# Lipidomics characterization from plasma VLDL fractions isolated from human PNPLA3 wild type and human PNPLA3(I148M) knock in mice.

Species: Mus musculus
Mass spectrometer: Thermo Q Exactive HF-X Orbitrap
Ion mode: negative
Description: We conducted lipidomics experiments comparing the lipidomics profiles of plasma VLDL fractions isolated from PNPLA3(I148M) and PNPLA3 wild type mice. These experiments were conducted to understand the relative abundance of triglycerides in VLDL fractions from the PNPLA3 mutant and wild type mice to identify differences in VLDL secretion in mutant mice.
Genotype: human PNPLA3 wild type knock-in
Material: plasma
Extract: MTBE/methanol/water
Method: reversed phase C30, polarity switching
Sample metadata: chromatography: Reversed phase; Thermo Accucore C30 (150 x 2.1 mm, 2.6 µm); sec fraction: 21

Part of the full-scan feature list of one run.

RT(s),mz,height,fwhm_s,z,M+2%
1165,317.9657,9.5e4,31,-,-
1165,654.8255,8.9e4,24,-,-
1165,352.8542,8.5e4,6,-,-
1165,245.9889,8.1e4,6,-,-
1165,236.1057,7.4e4,17,-,-
1165,362.9414,7.3e4,14,-,-
1165,457.1673,6.9e4,9,-,-
1165,257.1257,6.3e4,5,-,-
1166,303.9140,2.0e5,28,-,-
1166,207.9309,8.5e4,31,-,-
1166,247.9827,6.7e4,9,-,-
1166,656.8237,6.3e4,6,-,-
1166,325.0341,5.9e4,11,-,-
1167,323.0362,8.5e4,10,-,-
1167,582.8822,7.4e4,10,-,-
1168,249.0088,1.4e5,6,-,-
1168,536.8640,8.2e4,21,-,-
1168,239.9028,6.3e4,7,-,-
1168,294.1795,5.9e4,18,-,-
1168,376.0682,5.7e4,6,-,-
1169,385.9392,8.3e4,17,-,-
1170,314.1090,8.3e4,11,-,-
1170,427.1566,7.0e4,10,-,-
1170,253.0891,5.9e4,10,-,-
1171,701.5851,1.2e5,73,-,-
1171,762.6020,1.1e5,29,-,-
1172,224.8937,1.7e5,49,-,-
1172,264.9343,8.5e4,10,-,-
1173,484.9548,1.0e5,12,-,-
1173,238.9318,8.9e4,11,-,-
1173,273.1205,8.8e4,32,-,-
1173,500.4397,8.3e4,16,-,-
1173,538.5286,6.3e4,8,-,-
1173,399.9602,6.2e4,12,-,-
1174,386.1301,9.4e4,8,-,-
1174,425.4004,7.0e4,11,-,-
1174,212.9107,6.0e4,17,-,-
1175,514.8935,9.4e4,8,-,-
1175,798.6071,9.4e4,50,-,-
1175,249.2140,9.2e4,27,-,-
1175,411.3852,6.6e4,19,-,-
1175,456.8974,6.3e4,6,-,-
1176,356.9011,1.1e5,5,-,-
1176,656.8232,7.2e4,6,-,-
1177,736.5859,1.0e5,7,-,-
1177,652.8291,8.0e4,11,-,-
1177,1011.8728,7.9e4,7,-,-
1177,238.0076,7.7e4,7,-,-
1177,384.0836,5.4e4,5,-,-
1178,498.7848,1.9e5,5,-,-
1178,235.9193,7.7e4,19,-,-
1178,442.8948,7.1e4,12,-,-
1178,500.9069,6.9e4,10,-,-
1178,276.1034,8.6e4,4,-,-
1178,236.1056,7.7e4,6,-,-
1178,511.4741,7.5e4,18,-,-
1179,840.9465,1.0e5,12,-,-
1179,510.4980,8.5e4,24,-,-
1179,607.6040,5.3e4,9,-,-
1182,524.5135,8.0e4,11,-,-
1183,200.9191,1.3e5,14,-,-
1183,535.9350,6.3e4,6,-,-
1184,203.0206,7.9e4,28,-,-
1184,552.5447,7.8e4,7,-,-
1185,852.9647,8.7e4,11,-,-
1185,652.8278,6.8e4,6,-,-
1185,550.9449,6.1e4,9,-,-
1185,247.9835,5.2e4,8,-,-
1186,248.9495,2.1e5,17,-,-
1186,372.1273,7.9e4,5,-,-
1186,374.9069,7.7e4,17,-,-
1186,253.0891,7.0e4,10,-,-
1186,371.1688,5.3e4,10,-,-
1187,212.9105,5.4e4,7,-,-
1188,457.1669,1.1e5,31,-,-
1188,248.8304,1.1e5,47,-,-
1188,342.0533,7.7e4,10,-,-
1188,500.9069,7.1e4,7,-,-
1188,285.9094,6.2e4,9,-,-
1189,384.0837,7.0e4,14,-,-
1190,552.9430,1.0e5,5,-,-
1190,428.1016,9.5e4,21,-,-
1190,244.1067,8.3e4,21,-,-
1190,535.9358,5.8e4,5,-,-
1191,362.9414,8.9e4,23,-,-
1191,344.0911,8.7e4,14,-,-
1191,439.8891,8.6e4,14,-,-
1191,225.8970,7.9e4,19,-,-
1191,301.5267,7.7e4,6,-,-
1191,311.0476,7.0e4,10,-,-
1191,334.8979,5.1e4,6,-,-
1192,248.9384,2.0e5,3,-,-
1192,743.5959,9.2e4,46,-,-
1192,262.1236,8.3e4,11,-,-
1192,656.8863,7.3e4,6,-,-
1192,249.0232,1.4e5,34,-,-
1192,313.0466,1.1e5,80,-,-
1192,218.0780,1.0e5,84,-,-
1192,538.5294,9.6e4,23,-,-
1192,607.6041,9.1e4,19,-,-
1192,524.5135,6.2e4,4,-,-
1192,594.9635,5.8e4,13,-,-
1193,315.0820,9.3e4,71,-,-
1193,250.1599,8.5e4,20,-,-
1193,365.1353,7.3e4,3,-,-
1193,411.3849,6.9e4,9,-,-
1193,457.3888,5.3e4,9,-,-
1194,285.9674,7.0e4,6,-,-
1195,702.5886,6.1e4,7,-,-
1196,372.1270,8.2e4,6,-,-
1197,568.8929,1.0e5,13,-,-
1197,397.3689,8.1e4,10,-,-
1197,597.5461,6.6e4,11,-,-
1198,224.8903,1.7e5,72,-,-
1198,737.5820,7.4e4,20,-,-
1198,514.9215,6.0e4,11,-,-
1199,522.9107,6.5e4,7,-,-
1199,248.8954,2.2e5,6,-,-
1199,537.5259,1.8e5,79,-,-
1199,314.1092,1.0e5,11,-,-
1199,798.6068,9.6e4,24,-,-
1199,212.9878,6.8e4,9,-,-
1199,548.8833,5.6e4,6,-,-
1200,731.6228,1.0e5,59,-,-
1200,357.1168,9.1e4,4,-,-
1200,294.1793,8.0e4,11,-,-
1200,264.9344,7.8e4,23,-,-
1200,219.0984,7.2e4,6,-,-
1200,696.6575,6.9e4,7,-,-
1200,266.9105,6.6e4,10,-,-
1200,586.8384,6.3e4,5,-,-
1201,472.9361,7.9e4,15,-,-
1201,286.1159,6.9e4,4,-,-
1201,285.9092,6.6e4,20,-,-
1202,241.0947,1.0e5,45,-,-
1202,514.8939,8.7e4,57,-,-
1202,466.9443,6.7e4,8,-,-
1203,567.5367,1.3e5,73,-,-
1203,346.9974,9.1e4,14,-,-
1204,276.1038,6.5e4,9,-,-
1206,372.1270,9.7e4,23,-,-
1206,358.0865,9.1e4,95,-,-
1206,208.0725,8.7e4,20,-,-
1206,756.9460,8.6e4,15,-,-
1206,536.9293,1.0e5,80,-,-
1206,236.1056,9.3e4,20,-,-
1207,367.9070,7.1e4,13,-,-
1209,455.4111,8.4e4,23,-,-
1210,278.1110,1.1e5,51,-,-
1210,228.9812,5.7e4,11,-,-
1211,656.8862,8.6e4,13,-,-
1212,225.8970,1.0e5,26,-,-
1212,296.9819,7.1e4,4,-,-
1212,602.8534,6.8e4,8,-,-
1213,374.9069,9.9e4,21,-,-
1213,249.2140,8.6e4,33,-,-
1213,442.8949,8.3e4,14,-,-
1213,314.1089,9.1e4,15,-,-
1213,623.5990,8.2e4,24,-,-
1213,524.5131,7.8e4,9,-,-
1214,560.8761,1.1e5,8,-,-
1214,702.5888,8.6e4,6,-,-
1214,594.9634,7.3e4,14,-,-
1215,253.0890,8.5e4,5,-,-
1215,247.0941,7.4e4,15,-,-
1216,258.9164,1.2e5,5,-,-
1216,362.8761,8.1e4,15,-,-
1216,227.1151,5.6e4,10,-,-
1217,247.7951,8.5e4,6,-,-
1217,315.1425,6.4e4,6,-,-
1218,203.0204,7.8e4,16,-,-
1218,346.9973,7.5e4,8,-,-
1218,301.5251,7.0e4,5,-,-
1218,249.2202,6.6e4,8,-,-
1219,458.8948,7.9e4,14,-,-
1219,492.8561,7.0e4,21,-,-
1220,566.5604,8.8e4,23,-,-
1220,723.6879,8.2e4,7,-,-
1220,597.5459,8.0e4,5,-,-
1220,510.4976,5.1e4,4,-,-
1220,485.1626,5.0e4,10,-,-
1220,204.9701,9.1e4,21,-,-
1220,300.9763,7.0e4,12,-,-
1220,471.4051,6.7e4,9,-,-
1220,384.0838,6.1e4,10,-,-
1221,243.0604,1.0e5,53,-,-
1221,607.6047,1.0e5,22,-,-
1221,262.1238,5.8e4,8,-,-
1222,230.0976,1.2e5,87,-,-
1222,317.9656,9.6e4,57,-,-
1223,248.9367,1.7e5,3,-,-
1223,264.9343,9.0e4,13,-,-
1223,235.9192,8.9e4,10,-,-
1223,756.9443,6.9e4,6,-,-
1223,385.1348,5.9e4,5,-,-
1224,356.9012,8.6e4,8,-,-
1224,219.0983,7.3e4,17,-,-
1224,713.6223,5.9e4,6,-,-
1226,231.0486,8.2e4,26,-,-
1227,375.1642,9.2e4,19,-,-
